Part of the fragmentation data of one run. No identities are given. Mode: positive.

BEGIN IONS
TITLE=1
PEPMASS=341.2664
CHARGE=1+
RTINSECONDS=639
81.070 12
93.070 9
95.086 18
105.070 9
107.086 11
109.101 20
119.086 10
121.101 10
123.117 12
131.086 9
163.112 11
207.097 16
301.213 14
341.267 999
END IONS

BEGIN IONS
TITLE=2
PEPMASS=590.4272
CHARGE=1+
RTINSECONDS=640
85.101 201
87.044 162
89.060 999
121.065 258
133.086 697
147.081 97
149.096 91
165.091 186
177.112 204
209.117 74
247.206 207
291.231 353
447.259 75
573.400 128
END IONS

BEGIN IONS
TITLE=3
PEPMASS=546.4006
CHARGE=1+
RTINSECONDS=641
85.101 210
87.044 126
89.060 999
121.065 354
133.086 663
147.081 122
149.096 78
165.091 248
177.112 178
209.117 106
247.206 220
291.232 272
403.233 164
529.373 151
END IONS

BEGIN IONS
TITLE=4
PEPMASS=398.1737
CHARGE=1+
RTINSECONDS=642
83.084 20
101.094 26
199.073 75
299.161 33
357.147 999
358.151 276
END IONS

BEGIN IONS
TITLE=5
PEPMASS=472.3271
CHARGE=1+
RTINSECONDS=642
153.055 40
181.050 90
191.107 41
209.117 493
210.121 72
219.102 43
237.112 999
238.116 153
265.180 36
281.138 31
293.174 588
294.178 137
337.201 31
455.301 39
END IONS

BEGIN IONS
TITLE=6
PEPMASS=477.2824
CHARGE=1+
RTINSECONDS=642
123.042 14
167.105 6
378.201 6
420.210 15
421.220 166
422.224 47
433.294 11
477.283 999
END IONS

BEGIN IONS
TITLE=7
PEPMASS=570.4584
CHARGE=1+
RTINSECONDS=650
85.101 273
87.044 78
89.060 999
90.063 42
117.091 52
133.086 734
134.089 40
177.112 219
221.138 35
283.174 35
371.227 138
447.348 40
553.431 92
554.433 37
END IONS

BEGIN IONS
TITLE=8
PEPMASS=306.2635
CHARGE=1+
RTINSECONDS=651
109.101 22
171.138 999
172.141 139
199.169 199
200.172 32
275.200 23
END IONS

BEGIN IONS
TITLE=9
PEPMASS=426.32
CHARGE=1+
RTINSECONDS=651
101.060 148
131.107 715
163.112 175
209.117 91
210.121 86
219.175 999
220.178 190
235.133 105
237.112 109
238.115 148
263.164 463
264.167 110
319.227 260
353.232 151
END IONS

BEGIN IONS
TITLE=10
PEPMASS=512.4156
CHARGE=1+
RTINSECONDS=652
85.101 167
87.044 55
89.060 999
90.063 41
111.117 40
117.091 53
133.086 565
177.112 168
257.247 63
301.273 39
327.201 99
447.347 44
495.389 105
496.394 48
END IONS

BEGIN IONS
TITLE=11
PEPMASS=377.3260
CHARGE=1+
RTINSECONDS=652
85.101 447
89.060 999
90.063 51
95.085 40
107.070 82
129.018 67
133.086 460
134.089 49
151.097 92
156.139 46
177.112 87
195.123 448
196.125 58
301.215 47
END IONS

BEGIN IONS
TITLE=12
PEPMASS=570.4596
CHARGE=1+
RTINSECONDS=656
85.101 188
87.044 67
89.060 999
90.063 36
117.091 59
133.086 661
134.089 43
177.112 252
183.211 42
221.138 47
371.228 134
372.231 37
447.347 54
553.432 57
END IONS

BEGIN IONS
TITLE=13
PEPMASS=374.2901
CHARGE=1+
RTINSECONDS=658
89.060 29
91.054 24
121.065 30
127.075 87
139.075 507
140.079 47
145.122 40
167.143 69
195.138 999
196.141 161
357.264 127
358.267 38
END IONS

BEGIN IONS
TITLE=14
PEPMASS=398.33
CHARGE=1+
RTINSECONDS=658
83.086 69
95.086 40
98.984 37
101.096 88
109.101 32
117.055 47
153.091 36
163.133 38
199.073 230
219.175 540
220.178 103
299.161 94
357.147 999
358.151 292
END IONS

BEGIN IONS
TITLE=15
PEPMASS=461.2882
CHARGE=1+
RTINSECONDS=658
81.070 20
95.085 29
109.101 30
123.117 20
133.101 20
169.122 34
171.138 51
179.106 27
243.100 28
343.227 93
349.162 65
405.225 899
406.228 277
461.287 999
END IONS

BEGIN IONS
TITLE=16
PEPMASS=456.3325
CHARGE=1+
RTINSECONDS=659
89.060 32
109.102 33
133.101 31
137.060 49
145.122 26
165.055 40
193.122 375
194.126 49
221.117 999
222.121 159
265.143 57
321.206 29
383.243 128
384.246 39
END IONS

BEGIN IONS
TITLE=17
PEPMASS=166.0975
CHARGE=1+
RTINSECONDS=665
84.045 66
124.087 999
125.071 81
125.082 86
125.090 78
148.087 21
166.097 345
END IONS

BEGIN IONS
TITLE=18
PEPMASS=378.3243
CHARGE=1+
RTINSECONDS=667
81.070 39
85.101 26
89.060 79
95.086 42
109.101 22
123.117 27
143.107 999
144.110 112
171.138 51
199.169 226
200.173 32
213.185 44
332.293 37
END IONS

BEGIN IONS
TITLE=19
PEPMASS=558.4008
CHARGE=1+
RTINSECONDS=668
115.112 207
117.091 70
155.070 70
173.154 307
181.050 75
209.117 291
237.112 999
238.116 134
293.174 551
294.178 125
351.217 525
352.221 120
447.347 56
521.343 78
END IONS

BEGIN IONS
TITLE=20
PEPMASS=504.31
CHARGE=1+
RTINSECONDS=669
81.070 21
101.060 133
109.101 36
115.112 106
117.091 56
173.154 155
197.073 561
198.076 77
209.154 52
273.167 56
297.125 999
298.128 197
447.347 23
END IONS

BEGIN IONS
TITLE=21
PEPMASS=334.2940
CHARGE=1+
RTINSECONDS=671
89.060 22
95.086 21
199.169 999
200.173 166
END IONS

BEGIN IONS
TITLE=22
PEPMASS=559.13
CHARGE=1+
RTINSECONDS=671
91.057 8
177.127 9
225.061 6
233.190 29
288.009 6
358.067 13
359.067 11
360.067 7
559.132 999
END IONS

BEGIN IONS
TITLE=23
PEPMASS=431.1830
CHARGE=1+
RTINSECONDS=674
90.977 627
107.086 26
119.086 27
156.139 57
158.964 523
210.092 96
211.096 28
226.952 420
243.072 145
244.079 61
297.242 105
351.251 24
367.239 57
431.183 999
END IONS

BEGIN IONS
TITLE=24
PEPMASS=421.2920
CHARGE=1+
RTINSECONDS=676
80.948 36
85.101 41
89.060 210
90.977 62
133.086 111
146.982 96
177.112 29
195.123 259
223.118 40
321.144 85
341.267 999
342.270 292
377.327 32
421.292 695
END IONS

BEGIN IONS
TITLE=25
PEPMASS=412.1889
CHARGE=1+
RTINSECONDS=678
371.163 999
372.166 271
END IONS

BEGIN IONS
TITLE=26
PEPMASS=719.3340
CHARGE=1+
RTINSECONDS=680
371.163 999
372.166 204
719.335 263
END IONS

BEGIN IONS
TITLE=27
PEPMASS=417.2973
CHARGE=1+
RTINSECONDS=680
185.115 999
186.118 99
417.298 719
END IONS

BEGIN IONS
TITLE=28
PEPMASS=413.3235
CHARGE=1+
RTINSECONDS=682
233.188 6
234.193 9
265.215 6
371.163 24
372.166 228
373.162 86
413.324 999
END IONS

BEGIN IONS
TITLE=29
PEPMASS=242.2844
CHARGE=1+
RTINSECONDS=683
85.101 106
87.114 6
90.977 104
91.925 7
106.951 15
107.967 203
128.143 7
158.964 10
213.864 7
222.999 7
242.284 999
END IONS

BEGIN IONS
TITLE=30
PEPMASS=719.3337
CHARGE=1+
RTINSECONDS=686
154.123 38
171.149 44
371.163 999
372.167 185
719.331 240
END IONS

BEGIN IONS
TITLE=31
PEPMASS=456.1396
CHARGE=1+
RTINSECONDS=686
95.086 34
111.117 49
116.053 64
172.115 62
184.890 79
252.876 39
371.163 999
372.166 293
374.164 56
415.188 89
415.278 34
END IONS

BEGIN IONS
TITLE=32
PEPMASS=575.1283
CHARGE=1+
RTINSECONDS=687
90.977 27
371.163 999
372.166 264
439.150 221
440.153 74
455.336 24
END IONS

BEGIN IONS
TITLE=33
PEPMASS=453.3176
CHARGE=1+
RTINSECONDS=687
209.117 27
237.111 23
371.163 999
372.166 261
385.180 40
453.318 585
END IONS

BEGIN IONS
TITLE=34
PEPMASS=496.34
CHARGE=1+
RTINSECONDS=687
81.070 33
89.060 82
90.977 58
95.086 29
107.967 130
109.101 29
114.128 31
201.090 56
241.086 59
243.942 33
289.179 64
361.250 59
371.163 999
496.341 180
END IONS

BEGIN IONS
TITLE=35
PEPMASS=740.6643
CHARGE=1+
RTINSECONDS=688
87.044 37
226.952 18
301.211 14
371.164 33
403.330 203
404.333 66
431.362 57
432.363 12
464.845 10
485.409 48
499.446 10
513.439 151
514.442 53
740.665 999
END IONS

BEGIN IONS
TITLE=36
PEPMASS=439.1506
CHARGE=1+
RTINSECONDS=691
87.044 146
90.977 22
95.086 24
109.101 45
111.117 44
123.116 22
169.104 32
357.147 31
371.163 999
372.166 277
399.201 56
END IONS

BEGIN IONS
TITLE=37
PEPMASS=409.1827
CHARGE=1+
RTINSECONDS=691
89.042 44
116.053 763
117.057 42
128.143 24
172.115 999
173.119 128
204.088 212
205.090 29
END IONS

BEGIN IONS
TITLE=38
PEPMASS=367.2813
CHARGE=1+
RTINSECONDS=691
90.977 208
95.086 8
105.070 40
107.070 8
119.085 6
129.987 10
158.964 74
162.998 35
246.275 5
336.231 9
336.269 6
350.281 6
367.282 999
END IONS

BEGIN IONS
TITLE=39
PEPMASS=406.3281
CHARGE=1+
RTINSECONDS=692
81.070 23
95.085 19
123.117 35
135.003 48
141.127 38
173.154 34
184.889 36
199.169 493
200.173 67
241.215 45
360.277 18
360.324 792
361.327 245
406.330 999
END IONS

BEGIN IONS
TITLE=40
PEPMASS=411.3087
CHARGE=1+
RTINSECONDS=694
253.177 24
371.163 999
411.308 486
END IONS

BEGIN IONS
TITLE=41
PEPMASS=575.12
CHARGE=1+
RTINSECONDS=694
90.977 25
371.163 999
372.166 248
439.150 215
440.154 63
END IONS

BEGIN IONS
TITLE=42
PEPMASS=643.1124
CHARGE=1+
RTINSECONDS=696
87.044 147
89.060 37
90.977 90
158.964 49
219.174 57
226.952 48
371.163 999
372.167 278
439.150 382
440.154 80
507.138 42
END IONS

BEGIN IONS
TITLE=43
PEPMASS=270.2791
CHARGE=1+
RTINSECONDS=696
85.101 52
124.087 6
135.003 71
225.111 9
243.178 11
270.279 999
END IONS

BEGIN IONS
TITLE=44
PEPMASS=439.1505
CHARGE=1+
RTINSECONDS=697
83.049 20
87.044 103
169.105 39
215.110 25
357.149 23
358.278 42
371.163 999
372.166 274
399.201 58
END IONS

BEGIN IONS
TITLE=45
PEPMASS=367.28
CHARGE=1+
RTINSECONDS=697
90.977 177
95.086 6
105.070 6
109.101 8
129.987 8
158.964 52
162.998 40
187.072 5
230.985 8
336.267 9
367.282 999
END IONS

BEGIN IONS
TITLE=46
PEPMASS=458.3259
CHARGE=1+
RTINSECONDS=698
89.060 45
95.086 42
139.075 41
177.128 47
223.170 41
276.196 76
332.222 47
362.248 138
366.244 68
394.274 999
395.278 396
426.301 971
427.304 399
458.325 608
END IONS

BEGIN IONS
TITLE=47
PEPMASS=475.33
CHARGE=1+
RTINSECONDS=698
81.070 32
89.060 56
95.086 46
109.101 34
121.102 41
135.003 142
161.132 32
229.141 999
230.145 111
240.888 31
270.978 38
285.206 58
289.121 42
443.311 56
END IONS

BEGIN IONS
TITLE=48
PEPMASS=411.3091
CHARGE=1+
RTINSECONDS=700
80.948 27
90.977 32
107.967 66
172.116 25
371.163 999
411.310 253
END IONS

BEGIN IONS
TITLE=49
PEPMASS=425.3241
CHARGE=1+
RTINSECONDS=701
90.977 7
95.086 7
233.190 7
357.148 13
385.179 161
425.324 999
END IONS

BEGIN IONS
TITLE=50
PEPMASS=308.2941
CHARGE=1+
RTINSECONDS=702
81.070 987
83.086 510
93.070 263
95.086 999
97.101 428
107.086 228
109.101 701
121.101 274
123.117 352
133.101 290
135.117 258
273.258 371
291.267 619
308.293 384
END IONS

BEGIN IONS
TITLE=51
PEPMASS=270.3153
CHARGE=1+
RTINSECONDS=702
85.101 11
90.977 9
107.085 5
109.101 5
124.087 23
135.003 140
148.087 9
225.109 8
243.179 6
270.315 999
END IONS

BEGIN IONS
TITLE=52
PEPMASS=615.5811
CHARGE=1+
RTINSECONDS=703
87.044 58
90.977 120
95.086 13
101.060 17
107.967 62
109.101 15
158.965 106
226.952 157
234.186 332
243.942 85
335.236 14
498.432 99
577.412 14
615.581 999
END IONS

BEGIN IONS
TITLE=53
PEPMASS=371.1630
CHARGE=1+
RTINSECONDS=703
82.945 71
83.085 35
90.977 46
91.057 75
107.967 67
222.961 32
283.263 39
354.316 39
371.163 999
END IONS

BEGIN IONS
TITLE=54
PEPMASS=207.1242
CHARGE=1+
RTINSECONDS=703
80.948 65
83.061 153
84.045 39
124.087 296
125.071 57
148.087 282
149.071 99
150.067 91
165.114 999
166.098 390
166.118 109
167.080 58
190.097 84
207.125 328
END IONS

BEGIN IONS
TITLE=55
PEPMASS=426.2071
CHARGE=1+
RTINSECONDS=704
90.977 40
219.175 76
385.179 999
386.182 308
END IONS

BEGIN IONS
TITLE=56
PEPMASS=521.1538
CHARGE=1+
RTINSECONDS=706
87.044 24
90.977 36
299.061 24
300.060 21
301.058 29
385.179 999
386.182 286
453.165 68
454.168 26
END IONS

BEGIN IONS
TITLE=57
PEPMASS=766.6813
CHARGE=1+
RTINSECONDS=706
90.976 22
158.965 34
226.951 31
385.178 65
386.180 12
427.210 18
429.345 44
431.365 11
457.377 189
458.377 58
485.408 188
486.413 65
513.441 18
766.680 999
END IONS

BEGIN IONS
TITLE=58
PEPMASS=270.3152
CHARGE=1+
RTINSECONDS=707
85.101 13
90.977 10
124.087 10
135.003 152
148.086 8
158.206 5
203.065 7
225.110 11
270.315 999
END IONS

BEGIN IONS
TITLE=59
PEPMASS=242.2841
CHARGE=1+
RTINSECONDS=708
85.101 125
86.104 7
90.977 93
97.119 7
106.951 42
107.967 285
158.964 9
175.034 13
175.953 10
203.142 6
242.284 999
END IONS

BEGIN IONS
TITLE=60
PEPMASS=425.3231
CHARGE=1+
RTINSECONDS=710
253.177 49
385.179 999
425.324 670
END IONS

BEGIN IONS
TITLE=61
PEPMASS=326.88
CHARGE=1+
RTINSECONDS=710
90.977 999
158.964 141
END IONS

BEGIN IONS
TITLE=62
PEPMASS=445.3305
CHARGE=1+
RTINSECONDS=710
95.085 28
106.951 35
109.101 28
121.102 29
144.957 28
181.122 38
213.146 823
213.185 125
214.150 173
219.175 54
385.177 52
399.237 64
407.315 31
445.326 999
END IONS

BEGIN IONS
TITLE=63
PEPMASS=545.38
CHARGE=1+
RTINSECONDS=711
81.070 26
89.059 18
95.086 21
109.101 28
130.118 20
158.965 24
429.244 20
442.871 20
545.381 999
END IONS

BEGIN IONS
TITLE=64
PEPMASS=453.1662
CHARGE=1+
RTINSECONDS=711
80.949 22
90.977 27
171.006 24
189.016 42
301.140 107
371.163 77
385.179 999
386.182 283
413.266 793
END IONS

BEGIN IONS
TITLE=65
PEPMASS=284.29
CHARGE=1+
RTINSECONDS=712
80.948 306
90.977 344
107.967 999
148.982 25
158.964 36
175.954 79
243.287 180
257.192 25
END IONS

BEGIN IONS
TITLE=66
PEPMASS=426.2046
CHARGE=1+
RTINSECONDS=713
90.977 24
385.179 999
386.182 272
END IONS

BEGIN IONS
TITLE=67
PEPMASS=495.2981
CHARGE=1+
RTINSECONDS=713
81.070 31
89.060 36
185.154 999
386.181 144
387.178 55
495.303 117
END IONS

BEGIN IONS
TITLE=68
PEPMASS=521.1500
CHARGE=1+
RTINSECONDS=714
87.044 56
90.977 47
91.058 112
149.045 53
167.055 154
169.052 41
299.061 172
300.062 111
301.059 222
346.975 79
385.179 999
386.182 287
453.166 68
481.284 70
END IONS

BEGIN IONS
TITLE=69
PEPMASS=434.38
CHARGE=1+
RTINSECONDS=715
90.977 82
157.122 21
162.998 268
171.138 341
172.141 39
185.154 235
186.157 22
199.169 999
200.173 136
227.202 32
230.985 71
321.143 35
367.190 84
434.376 54
END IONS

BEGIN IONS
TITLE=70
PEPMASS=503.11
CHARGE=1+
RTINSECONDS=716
90.977 146
91.057 280
149.045 238
162.998 265
167.056 649
230.985 105
239.095 155
281.050 101
299.061 999
300.062 266
344.977 241
359.028 91
367.188 219
415.037 144
END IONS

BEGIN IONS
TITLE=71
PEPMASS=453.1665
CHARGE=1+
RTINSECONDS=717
80.948 48
90.977 54
169.104 29
371.163 217
372.166 44
385.179 999
386.182 298
397.239 29
413.210 79
413.269 48
END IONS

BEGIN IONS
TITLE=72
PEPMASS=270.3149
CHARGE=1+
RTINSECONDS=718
85.102 14
90.977 11
93.032 7
124.087 27
134.169 7
135.003 163
135.116 7
148.087 12
184.889 11
225.110 14
230.090 9
249.892 8
270.315 999
END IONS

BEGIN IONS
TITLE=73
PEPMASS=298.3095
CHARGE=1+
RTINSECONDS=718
81.070 8
87.977 38
90.977 57
95.034 26
102.091 46
116.107 9
135.003 10
137.081 11
162.998 193
184.889 107
190.021 22
255.133 8
258.113 52
298.310 999
END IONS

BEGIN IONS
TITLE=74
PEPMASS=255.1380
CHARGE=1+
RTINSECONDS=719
87.977 5
89.060 13
89.996 5
105.034 6
129.987 29
133.085 7
167.086 8
179.086 9
181.102 6
222.105 10
239.150 9
240.114 30
255.138 999
END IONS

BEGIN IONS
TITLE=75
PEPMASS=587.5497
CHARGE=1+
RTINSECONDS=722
80.948 8
81.031 23
87.044 105
90.977 32
158.964 12
197.073 9
216.923 18
226.952 10
268.264 20
283.109 9
283.263 10
385.179 132
453.166 34
587.549 999
END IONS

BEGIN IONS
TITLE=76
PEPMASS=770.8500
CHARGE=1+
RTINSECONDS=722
90.977 363
154.123 83
158.964 467
171.149 82
226.952 999
227.955 45
294.939 40
362.927 204
430.914 105
END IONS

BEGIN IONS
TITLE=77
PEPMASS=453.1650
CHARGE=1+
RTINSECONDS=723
80.948 42
83.086 29
90.977 57
95.086 38
319.300 29
371.162 155
372.167 50
385.179 999
386.182 305
413.210 69
413.267 45
END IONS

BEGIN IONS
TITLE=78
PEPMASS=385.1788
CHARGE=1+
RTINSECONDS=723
90.977 21
107.967 70
136.894 13
146.866 12
147.014 15
181.950 22
193.910 14
271.740 14
296.004 11
324.327 16
325.326 15
385.179 999
END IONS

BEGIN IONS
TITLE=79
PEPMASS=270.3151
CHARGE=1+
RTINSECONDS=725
85.101 8
90.977 12
91.983 8
124.087 13
135.003 306
148.087 17
189.114 15
204.164 8
223.173 8
225.111 11
230.140 9
270.315 999
END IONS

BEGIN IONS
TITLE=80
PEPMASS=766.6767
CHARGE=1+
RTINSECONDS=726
90.977 42
158.964 88
226.952 159
230.987 19
359.756 22
457.378 283
458.381 30
485.408 227
486.412 90
766.682 999
END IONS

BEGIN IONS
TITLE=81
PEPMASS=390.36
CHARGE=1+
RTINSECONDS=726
95.086 38
149.023 178
255.232 999
256.235 234
END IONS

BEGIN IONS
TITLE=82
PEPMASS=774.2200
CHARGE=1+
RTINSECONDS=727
91.057 115
167.056 89
181.071 87
223.064 39
225.043 57
237.079 999
238.080 166
239.095 60
299.061 296
300.061 68
311.098 46
355.070 41
359.029 124
429.090 39
END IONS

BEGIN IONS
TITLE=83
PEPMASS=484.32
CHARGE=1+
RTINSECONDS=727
81.070 127
95.086 97
107.086 75
109.101 64
163.148 50
220.032 59
283.262 65
349.179 136
416.284 61
484.321 999
END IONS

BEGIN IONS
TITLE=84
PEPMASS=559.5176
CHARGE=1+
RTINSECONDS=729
90.977 23
95.086 8
107.086 7
135.003 7
140.046 6
162.998 9
226.952 6
357.146 8
385.178 9
512.924 6
559.517 999
END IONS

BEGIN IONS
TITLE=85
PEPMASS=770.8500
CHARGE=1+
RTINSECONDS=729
90.977 349
154.123 39
158.964 459
171.149 55
226.952 999
227.954 22
294.939 39
362.927 218
430.914 109
END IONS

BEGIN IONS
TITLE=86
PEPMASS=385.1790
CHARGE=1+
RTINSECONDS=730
85.984 38
90.977 79
91.926 45
107.967 102
140.975 50
147.013 56
362.341 53
385.179 999
END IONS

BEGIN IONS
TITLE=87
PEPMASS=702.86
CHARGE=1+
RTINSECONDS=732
87.044 22
90.977 423
158.964 509
159.968 28
226.952 999
227.955 38
294.938 58
362.926 199
430.913 59
END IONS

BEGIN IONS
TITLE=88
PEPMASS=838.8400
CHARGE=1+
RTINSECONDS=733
87.044 65
90.977 273
158.964 445
226.952 999
227.955 41
294.940 62
362.927 290
430.914 220
END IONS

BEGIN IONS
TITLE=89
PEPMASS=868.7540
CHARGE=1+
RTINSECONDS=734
85.049 11
87.044 97
90.977 29
158.965 16
226.952 55
322.281 14
531.413 294
532.416 59
569.501 185
570.507 58
599.954 14
843.477 18
868.750 999
END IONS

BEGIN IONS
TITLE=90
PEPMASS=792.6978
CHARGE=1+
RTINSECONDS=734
90.977 56
130.159 16
158.964 19
216.923 21
226.952 103
385.178 55
453.169 14
455.360 283
456.363 86
469.166 14
513.440 189
514.441 77
521.157 16
792.696 999
END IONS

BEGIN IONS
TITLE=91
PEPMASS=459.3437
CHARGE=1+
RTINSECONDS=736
90.976 54
119.086 86
129.987 58
158.964 22
213.146 999
214.150 104
459.343 580
END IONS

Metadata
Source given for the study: environmental samples
Acquired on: Q Exactive
Preparation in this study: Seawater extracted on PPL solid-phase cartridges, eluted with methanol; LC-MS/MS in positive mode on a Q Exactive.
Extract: PPL solid-phase extraction
Material: seawater dissolved organic matter
Method: positive mode
Dataset: Marine DOM Hawaii K-Bay Survey
